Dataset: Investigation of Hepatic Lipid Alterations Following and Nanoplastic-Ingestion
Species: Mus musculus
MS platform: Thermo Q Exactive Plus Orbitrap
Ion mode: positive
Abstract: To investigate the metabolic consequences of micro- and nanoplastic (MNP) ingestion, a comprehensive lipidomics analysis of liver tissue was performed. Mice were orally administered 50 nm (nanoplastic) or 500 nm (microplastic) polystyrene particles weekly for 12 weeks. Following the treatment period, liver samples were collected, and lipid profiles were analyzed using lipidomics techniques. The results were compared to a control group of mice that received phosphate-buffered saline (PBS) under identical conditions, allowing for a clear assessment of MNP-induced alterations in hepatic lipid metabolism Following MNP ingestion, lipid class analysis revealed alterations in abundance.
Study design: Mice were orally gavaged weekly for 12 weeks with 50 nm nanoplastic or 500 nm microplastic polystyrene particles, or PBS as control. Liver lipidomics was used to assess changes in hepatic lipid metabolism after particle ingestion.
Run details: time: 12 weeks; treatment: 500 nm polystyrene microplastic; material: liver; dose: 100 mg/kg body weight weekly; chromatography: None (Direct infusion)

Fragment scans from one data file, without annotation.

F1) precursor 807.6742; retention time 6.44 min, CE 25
strong (>30%): 184.073
medium (5-30%): 86.097 125.000 185.076
weak (<5%): 60.082

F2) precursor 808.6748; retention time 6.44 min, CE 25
strong (>30%): 184.073
medium (5-30%): 86.097 125.000
weak (<5%): 60.082 185.076

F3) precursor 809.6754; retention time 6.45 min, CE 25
strong (>30%): 184.073
medium (5-30%): 86.097 125.000 185.076
weak (<5%): 60.082

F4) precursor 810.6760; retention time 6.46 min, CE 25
strong (>30%): 184.073
medium (5-30%): 86.097 125.000
weak (<5%): 60.082

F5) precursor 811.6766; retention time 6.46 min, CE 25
strong (>30%): 184.073
medium (5-30%): 86.097 125.000 185.076
weak (<5%): 60.082

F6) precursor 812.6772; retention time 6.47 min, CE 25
strong (>30%): 184.073
medium (5-30%): 86.097 125.000 185.076 627.533
weak (<5%): 60.082 186.077 197.081 341.304

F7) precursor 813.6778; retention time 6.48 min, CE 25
strong (>30%): 184.073
medium (5-30%): 86.097 185.076 628.537 813.681
weak (<5%): 60.082 125.000

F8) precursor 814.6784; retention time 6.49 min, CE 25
strong (>30%): 184.073
medium (5-30%): 86.097 185.076 814.685
weak (<5%): 60.082 125.000 186.077 629.544

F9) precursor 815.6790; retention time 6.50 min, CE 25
strong (>30%): 184.073
medium (5-30%): 86.097 185.076
weak (<5%): 60.082 125.000

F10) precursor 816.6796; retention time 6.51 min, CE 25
strong (>30%): 184.073
medium (5-30%): 86.097 185.077
weak (<5%): 60.082 125.000 186.077 675.534 758.569

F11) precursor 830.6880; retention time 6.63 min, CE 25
strong (>30%): 184.073
medium (5-30%): 86.097 125.000
weak (<5%): 60.082 146.982 647.500

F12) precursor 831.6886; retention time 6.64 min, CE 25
strong (>30%): 184.073
medium (5-30%): 86.097 125.000 185.077
weak (<5%): 60.082 146.982 648.504

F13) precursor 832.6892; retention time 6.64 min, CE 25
strong (>30%): 184.073
medium (5-30%): 86.097 125.000
weak (<5%): 60.082

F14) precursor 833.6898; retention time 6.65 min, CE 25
strong (>30%): 184.073
medium (5-30%): 86.097 125.000 185.077
weak (<5%): 60.082

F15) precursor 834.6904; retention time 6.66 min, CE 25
strong (>30%): 184.073
medium (5-30%): 86.097 125.000
weak (<5%): 60.082

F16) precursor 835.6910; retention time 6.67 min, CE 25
strong (>30%): 184.073
medium (5-30%): 86.097 125.000 185.077
weak (<5%): 60.082

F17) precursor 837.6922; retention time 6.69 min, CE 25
strong (>30%): 184.073
medium (5-30%): 86.097 185.077 652.537
weak (<5%): 60.082 71.086 81.071 95.086 125.000 174.185 186.077

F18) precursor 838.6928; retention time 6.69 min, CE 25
strong (>30%): 184.073
medium (5-30%): 86.097 125.000 185.077 653.548
weak (<5%): 60.082 67.055 81.071 95.086 186.077 339.289

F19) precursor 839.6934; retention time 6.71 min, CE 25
strong (>30%): 184.073
medium (5-30%): 86.097 185.077 579.534 654.553
weak (<5%): 60.082 67.055 69.071 71.086 81.070 83.086 85.102 95.086 109.102 125.000 186.077 339.289 573.487

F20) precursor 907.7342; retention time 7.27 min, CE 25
strong (>30%): 630.553
medium (5-30%): 81.070 95.087 283.020 341.305 342.308 628.537 629.548
weak (<5%): 67.055 69.070 71.087 79.056 83.087 85.101 85.102 93.071 97.102 107.087 109.102 121.102 577.519 578.522 607.558 608.570 625.517 634.584 809.585 890.579

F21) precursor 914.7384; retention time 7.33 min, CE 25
strong (>30%): 823.519
medium (5-30%): 267.101 295.096 313.107 323.091 341.102 359.112 369.097 369.169 387.107 397.164 405.118 415.175 425.159 433.113 443.170 451.123 461.180 471.237 499.232 517.243 545.310 573.305 693.384 795.524 841.530 869.069 897.592

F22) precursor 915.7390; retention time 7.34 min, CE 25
strong (>30%): 824.523
medium (5-30%): 295.096 323.091 341.102 342.105 387.107 388.110 397.164 398.168 433.113 443.170 444.173 451.123 452.127 461.180 472.241 499.232 500.236 517.243 518.246 574.309 655.566 796.528 823.520 842.533 870.073 898.596
weak (<5%): 313.107

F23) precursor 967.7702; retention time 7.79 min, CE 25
strong (>30%): 453.167
weak (<5%): 81.070 89.060 184.073 259.169

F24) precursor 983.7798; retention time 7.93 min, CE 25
strong (>30%): 456.165 520.181 892.577
medium (5-30%): 91.058 184.073 336.159 364.154 382.165 392.149 410.160 428.170 438.154 466.222 474.176 484.233 492.186 502.171 512.228 530.239 568.291 576.243 586.301 632.307 642.364 762.441 910.588 938.117 966.649

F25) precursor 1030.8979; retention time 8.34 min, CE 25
strong (>30%): 939.603
medium (5-30%): 161.060 174.185 184.073 219.065 309.112 337.107 355.117 365.102 383.112 401.123 429.118 439.175 447.129 457.185 485.181 503.191 513.248 531.258 541.242 559.254 587.321 615.316 689.389 865.492 911.609 932.529 1013.681

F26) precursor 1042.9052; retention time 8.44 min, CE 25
strong (>30%): 951.603
medium (5-30%): 321.112 349.107 367.117 377.102 395.112 413.123 423.180 441.118 451.175 459.128 469.186 477.139 497.180 505.134 515.191 525.248 543.259 553.243 571.253 599.321 627.316 821.467 849.535 923.609 969.614 997.152 1025.676

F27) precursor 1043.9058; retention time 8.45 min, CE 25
strong (>30%): 952.607
medium (5-30%): 321.112 349.107 367.117 377.102 395.112 396.116 413.123 441.118 442.121 459.128 460.132 497.180 505.134 506.137 515.191 516.194 554.246 571.254 572.257 600.325 628.320 822.471 924.613 951.603 970.617 998.156 1026.679

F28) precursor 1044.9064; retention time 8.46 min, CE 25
strong (>30%): 186.222 953.610
medium (5-30%): 143.016 161.060 184.073 219.065 309.279 349.107 350.111 367.117 377.102 395.112 396.116 413.123 441.118 442.122 447.346 459.128 460.132 506.137 516.194 572.257 629.322 823.474 925.615 952.607 971.621 1027.682

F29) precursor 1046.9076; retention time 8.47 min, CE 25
strong (>30%): 143.016 515.413 532.439
medium (5-30%): 89.006 115.021 161.027 329.214
weak (<5%): 73.029

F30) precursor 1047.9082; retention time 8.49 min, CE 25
strong (>30%): 143.016 515.412 516.416
medium (5-30%): 89.006 115.021 144.019 161.027 329.214 330.217 532.439 533.442
weak (<5%): 73.029

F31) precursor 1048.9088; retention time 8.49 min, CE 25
strong (>30%): 143.016 515.413 516.416
medium (5-30%): 89.006 115.021 144.019 145.012 161.027 329.214 330.217 331.210 517.419 532.439 533.442 534.445
weak (<5%): 73.029 91.002 116.025 117.017 331.220 447.347

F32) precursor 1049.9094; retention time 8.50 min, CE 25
strong (>30%): 143.016 145.012 516.416
medium (5-30%): 89.006 91.002 115.021 117.017 144.019 161.027 329.214 330.218 331.210 515.413 517.407 517.420 518.413 532.439 533.443 534.446 535.439
weak (<5%): 73.029 116.025 146.015 163.022 331.220 332.213 447.347 534.435

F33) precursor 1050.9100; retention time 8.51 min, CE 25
strong (>30%): 143.016 145.012 516.416
medium (5-30%): 73.029 89.006 91.002 115.021 117.017 144.020 146.015 161.027 184.073 219.065 329.214 330.218 331.210 332.214 515.413 517.407 517.420 518.412 518.423 519.413 532.439 533.443 534.446 535.436 536.440

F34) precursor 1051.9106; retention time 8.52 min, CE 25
strong (>30%): 537.395
weak (<5%): 143.016 145.012 184.073

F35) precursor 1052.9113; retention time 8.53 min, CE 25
strong (>30%): 537.395 538.398
medium (5-30%): 184.073
weak (<5%): 89.060 105.070 161.060 219.065 284.295 447.347

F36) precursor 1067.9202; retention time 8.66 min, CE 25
strong (>30%): 553.369
weak (<5%): 105.070 184.073

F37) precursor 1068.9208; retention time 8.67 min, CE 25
strong (>30%): 553.369 554.372
medium (5-30%): 89.060 105.070 184.073 186.222
weak (<5%): 87.044 91.054 121.065 133.086 147.080 161.060 173.060 177.164 199.075 207.065 219.065 225.127 447.347 1051.703

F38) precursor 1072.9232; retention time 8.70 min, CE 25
strong (>30%): 89.060 91.055 105.070 117.091 121.065 133.065 143.016 145.065 147.044 147.080 161.060 171.080 173.060 175.075 184.073 186.222 191.070 199.075 207.065 214.253 219.065 447.347 515.413 987.907 1015.754 1036.887 1042.337 1051.830

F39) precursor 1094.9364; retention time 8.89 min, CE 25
strong (>30%): 119.086 415.211 432.238
medium (5-30%): 107.086 135.080 145.065 161.060 173.060 184.073 219.065 238.099 447.346 663.453
weak (<5%): 79.055 81.071 91.055 129.055 133.065 175.075 191.070 199.075 207.065 225.091 253.086 281.138 439.203 495.266 607.391

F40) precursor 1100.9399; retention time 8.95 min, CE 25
strong (>30%): 161.060 184.073 219.065 447.347 990.126 990.628 1004.161 1004.663 1009.645 1041.197 1041.698 1055.194 1055.696
medium (5-30%): 91.055 121.065 143.016 145.065 173.060 191.070 199.075 207.065 245.081 275.128 925.058 958.610 967.125 995.646 1010.146

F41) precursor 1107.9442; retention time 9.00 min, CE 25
strong (>30%): 161.060 173.060 184.073 219.065 447.347 997.130 1011.164 1016.649 1048.201 1062.199 1062.700
medium (5-30%): 91.055 121.065 145.065 175.075 191.070 199.075 932.061 946.095 974.130 983.132 988.615 990.118 997.629 1002.651 1017.150 1048.702 1053.687

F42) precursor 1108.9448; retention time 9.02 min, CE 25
strong (>30%): 143.016 161.060 173.060 175.075 184.073 191.070 207.065 219.065 230.248 447.347 515.413 532.440 1004.302 1004.639 1035.337 1063.197
medium (5-30%): 91.055 133.065 145.065 147.044 187.075 225.091 227.070 245.081 256.263 1048.013 1048.348 1078.384

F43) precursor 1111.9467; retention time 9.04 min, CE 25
strong (>30%): 184.073 528.186 574.192 1020.661
medium (5-30%): 161.060 173.060 219.065 230.248 256.263 390.170 418.165 436.175 446.159 447.347 464.171 482.181 510.176 556.182 566.240 584.249 622.302 630.254 640.311 696.374 890.526 1001.140 1066.205 1094.733

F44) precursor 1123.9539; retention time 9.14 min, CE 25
strong (>30%): 184.073 219.065 540.187 1032.661
medium (5-30%): 143.016 145.065 161.060 173.060 175.075 191.070 199.075 207.065 402.170 430.165 447.347 448.175 476.170 494.181 522.177 558.197 578.238 586.192 596.249 652.311 976.599 980.279 1019.978 1020.312

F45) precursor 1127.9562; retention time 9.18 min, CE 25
strong (>30%): 143.016 184.073 219.065 230.248 239.095 299.061 515.413 516.416 532.439
medium (5-30%): 89.006 91.058 115.022 133.065 145.065 161.060 167.055 173.060 191.070 199.075 207.065 225.043 329.214 355.070 359.028 429.088 447.347 533.443 1036.703

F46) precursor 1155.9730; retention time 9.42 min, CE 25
strong (>30%): 91.055 143.016 145.065 161.060 173.060 175.075 184.073 191.070 199.075 207.065 219.065 253.086 447.347 515.412 537.395 741.525 1007.956 1008.287 1008.628 1038.994 1051.333 1051.670 1052.006 1082.035 1082.370 1095.045 1110.249 1110.749

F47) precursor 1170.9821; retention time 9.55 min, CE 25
strong (>30%): 1079.687
medium (5-30%): 161.059 184.073 219.065 375.123 403.117 421.128 449.123 467.134 477.190 513.139 523.196 551.191 559.145 569.202 577.155 579.259 597.269 625.264 643.275 653.332 681.327 699.337 949.551 1051.693 1060.669 1125.238 1125.739

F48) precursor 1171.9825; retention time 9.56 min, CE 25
strong (>30%): 184.073 1080.691
medium (5-30%): 161.060 219.065 375.123 403.118 421.128 447.347 449.124 513.139 514.142 523.196 559.144 569.202 570.205 577.155 625.265 626.268 654.335 700.341 950.555 978.622 1024.628 1052.698 1061.172 1075.207 1079.687 1126.240

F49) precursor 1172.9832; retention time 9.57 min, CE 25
strong (>30%): 184.073 758.569
medium (5-30%): 86.097 219.065 1081.694
weak (<5%): 105.070 125.000 145.065 161.060 173.060 175.075 191.070 199.075 447.347 786.600

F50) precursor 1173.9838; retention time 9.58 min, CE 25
strong (>30%): 184.073 759.573
medium (5-30%): 86.097 185.077 219.065 758.569 1082.698
weak (<5%): 105.070 125.000 133.065 145.065 161.060 173.060 175.075 191.070 207.065 447.347

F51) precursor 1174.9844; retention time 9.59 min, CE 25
strong (>30%): 184.073 760.584
medium (5-30%): 86.097 219.065 759.572
weak (<5%): 91.055 125.000 145.065 161.060 173.060 175.075 185.077 191.070 447.346 758.570
